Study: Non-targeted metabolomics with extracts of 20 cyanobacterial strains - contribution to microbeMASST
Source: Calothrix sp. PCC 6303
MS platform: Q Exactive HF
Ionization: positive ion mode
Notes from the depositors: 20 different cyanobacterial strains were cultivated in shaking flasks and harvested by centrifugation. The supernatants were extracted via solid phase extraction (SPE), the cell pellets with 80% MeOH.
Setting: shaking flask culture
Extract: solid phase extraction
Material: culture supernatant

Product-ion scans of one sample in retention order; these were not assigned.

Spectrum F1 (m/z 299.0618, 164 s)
1. 189.9132;35
2. 202.9218;33
3. 214.8136;35
4. 224.9441;61
5. 266.9982;54
6. 277.2840;36
7. 283.0303;205
8. 285.0270;100
9. 299.0618;999

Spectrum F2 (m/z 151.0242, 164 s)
1. 67.0548;262
2. 73.0473;222
3. 81.0705;291
4. 91.0581;298
5. 95.0500;189
6. 95.0862;332
7. 109.0652;286
8. 123.0808;304
9. 151.0243;999

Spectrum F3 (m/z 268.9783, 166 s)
1. 65.8963;25
2. 220.1969;78
3. 264.9341;31
4. 266.9994;39
5. 268.9776;999

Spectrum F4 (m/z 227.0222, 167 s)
1. 64.8907;136
2. 69.0707;144
3. 86.0968;311
4. 87.1174;127
5. 89.9123;165
6. 90.9769;168
7. 203.9381;217
8. 216.8889;241
9. 227.0191;999

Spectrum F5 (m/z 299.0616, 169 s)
1. 51.9338;45
2. 62.0571;52
3. 283.0302;191
4. 285.0274;162
5. 299.0616;999

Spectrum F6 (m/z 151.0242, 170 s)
1. 59.9971;163
2. 73.0471;230
3. 81.0703;340
4. 91.0576;312
5. 95.0859;326
6. 105.0697;186
7. 107.0846;190
8. 109.0649;308
9. 109.1011;234
10. 117.0372;643
11. 117.9661;177
12. 151.0242;999

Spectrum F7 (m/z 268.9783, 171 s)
1. 51.9545;28
2. 119.8933;27
3. 220.1958;78
4. 268.9780;999

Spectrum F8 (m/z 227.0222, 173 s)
1. 55.0551;147
2. 86.0969;273
3. 141.9567;144
4. 227.0183;999

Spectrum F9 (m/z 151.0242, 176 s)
1. 73.0473;304
2. 95.0499;226
3. 95.0860;548
4. 107.0855;354
5. 109.0653;352
6. 109.1006;215
7. 117.9660;237
8. 121.8533;204
9. 123.0814;304
10. 151.0246;999

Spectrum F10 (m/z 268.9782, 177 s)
1. 57.0703;22
2. 76.0497;24
3. 87.0112;24
4. 127.8830;27
5. 224.1899;34
6. 266.9991;36
7. 268.9778;999

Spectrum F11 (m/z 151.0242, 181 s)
1. 69.0701;195
2. 69.9716;159
3. 81.0702;315
4. 91.0579;286
5. 95.0861;371
6. 105.0698;257
7. 107.0857;226
8. 109.0649;323
9. 117.9668;204
10. 128.0190;265
11. 151.0241;999

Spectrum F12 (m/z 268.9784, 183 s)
1. 172.9927;47
2. 175.0435;27
3. 224.1904;51
4. 239.0373;33
5. 268.9781;999

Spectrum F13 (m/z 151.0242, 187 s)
1. 68.0755;246
2. 73.0473;339
3. 81.0707;318
4. 87.0060;212
5. 91.0574;387
6. 95.0858;654
7. 105.0702;422
8. 109.0654;340
9. 123.0803;385
10. 151.0242;999

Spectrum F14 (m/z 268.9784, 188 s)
1. 70.0660;29
2. 86.0970;32
3. 115.9457;26
4. 120.1499;27
5. 236.0613;118
6. 251.0846;29
7. 268.9777;999

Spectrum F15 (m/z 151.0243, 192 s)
1. 67.0549;228
2. 81.0703;427
3. 81.9456;197
4. 91.0579;314
5. 95.0862;379
6. 105.0338;256
7. 109.0653;423
8. 109.1014;250
9. 117.9668;270
10. 123.0804;224
11. 123.1167;226
12. 128.0191;273
13. 133.1008;226
14. 151.0244;999

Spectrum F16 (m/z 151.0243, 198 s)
1. 75.0268;231
2. 81.0703;348
3. 82.8767;188
4. 91.0578;185
5. 95.0861;218
6. 105.0701;325
7. 109.0652;372
8. 109.1019;325
9. 117.9662;289
10. 123.0806;292
11. 128.0190;281
12. 151.0243;999

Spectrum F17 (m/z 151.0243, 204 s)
1. 75.0445;179
2. 81.0705;365
3. 93.0705;214
4. 95.0502;310
5. 95.0861;588
6. 105.0705;393
7. 109.0657;357
8. 116.9667;239
9. 123.0801;265
10. 128.0199;200
11. 151.0239;999

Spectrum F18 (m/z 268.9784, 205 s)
1. 120.0805;50
2. 135.0185;26
3. 149.9348;29
4. 191.0813;109
5. 210.8366;31
6. 224.1960;37
7. 268.9776;999

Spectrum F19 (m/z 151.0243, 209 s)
1. 73.0474;205
2. 81.0704;201
3. 91.0582;244
4. 95.0862;414
5. 109.0652;373
6. 151.0243;999

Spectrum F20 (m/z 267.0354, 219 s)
1. 73.0473;999
2. 86.0967;531
3. 91.0574;782
4. 133.1429;512
5. 236.8906;468

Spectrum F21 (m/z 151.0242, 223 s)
1. 53.0835;174
2. 68.9370;173
3. 81.0704;339
4. 91.0581;250
5. 95.0860;429
6. 105.0705;308
7. 109.0652;201
8. 117.9665;263
9. 151.0247;999

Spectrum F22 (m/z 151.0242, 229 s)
1. 67.0550;377
2. 73.0477;274
3. 81.0707;472
4. 91.0581;281
5. 95.0496;320
6. 95.0861;501
7. 105.0696;288
8. 109.0651;704
9. 109.1020;292
10. 117.9657;332
11. 133.1016;283
12. 151.0245;999

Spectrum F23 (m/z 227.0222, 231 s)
1. 65.0844;153
2. 86.0968;999
3. 168.0695;202
4. 182.0827;219
5. 227.0188;832

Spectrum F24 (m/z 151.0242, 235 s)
1. 67.0551;277
2. 81.0705;364
3. 93.0546;221
4. 93.0705;222
5. 93.9707;182
6. 95.0861;534
7. 105.0704;252
8. 107.0859;248
9. 109.0651;541
10. 109.1014;225
11. 123.0806;356
12. 148.0027;209
13. 151.0239;999

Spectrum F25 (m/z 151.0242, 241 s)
1. 81.0703;466
2. 93.0706;253
3. 95.0861;430
4. 105.0701;297
5. 107.0856;381
6. 109.0653;508
7. 123.0808;350
8. 151.0244;999

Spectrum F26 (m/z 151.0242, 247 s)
1. 67.0548;319
2. 80.9455;265
3. 81.0706;323
4. 95.0496;291
5. 95.0859;487
6. 105.0704;319
7. 109.0647;407
8. 109.1019;388
9. 123.0803;489
10. 151.0244;999

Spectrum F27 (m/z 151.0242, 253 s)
1. 67.0548;453
2. 79.0548;295
3. 81.0703;404
4. 81.9586;238
5. 95.0492;438
6. 95.0858;656
7. 105.0700;635
8. 109.0652;405
9. 109.1013;473
10. 123.0808;569
11. 128.0199;417
12. 133.1008;448
13. 151.0241;999

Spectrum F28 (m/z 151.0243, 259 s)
1. 81.0704;424
2. 91.0578;264
3. 93.0547;269
4. 95.0497;270
5. 95.0862;426
6. 105.0704;360
7. 107.0860;305
8. 109.0648;362
9. 109.1016;445
10. 117.9667;251
11. 123.0804;519
12. 128.0195;358
13. 133.1013;289
14. 151.0245;999

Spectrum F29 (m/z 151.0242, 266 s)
1. 53.8962;144
2. 67.0549;195
3. 81.0704;313
4. 93.0704;237
5. 95.0134;500
6. 95.0494;177
7. 95.0860;446
8. 105.0706;260
9. 109.0652;349
10. 109.1016;203
11. 117.0371;260
12. 123.0808;362
13. 123.1166;193
14. 151.0241;999

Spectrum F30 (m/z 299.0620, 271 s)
1. 81.0703;76
2. 86.0966;93
3. 140.0102;59
4. 188.1640;69
5. 283.0308;216
6. 285.0260;110
7. 299.0615;999
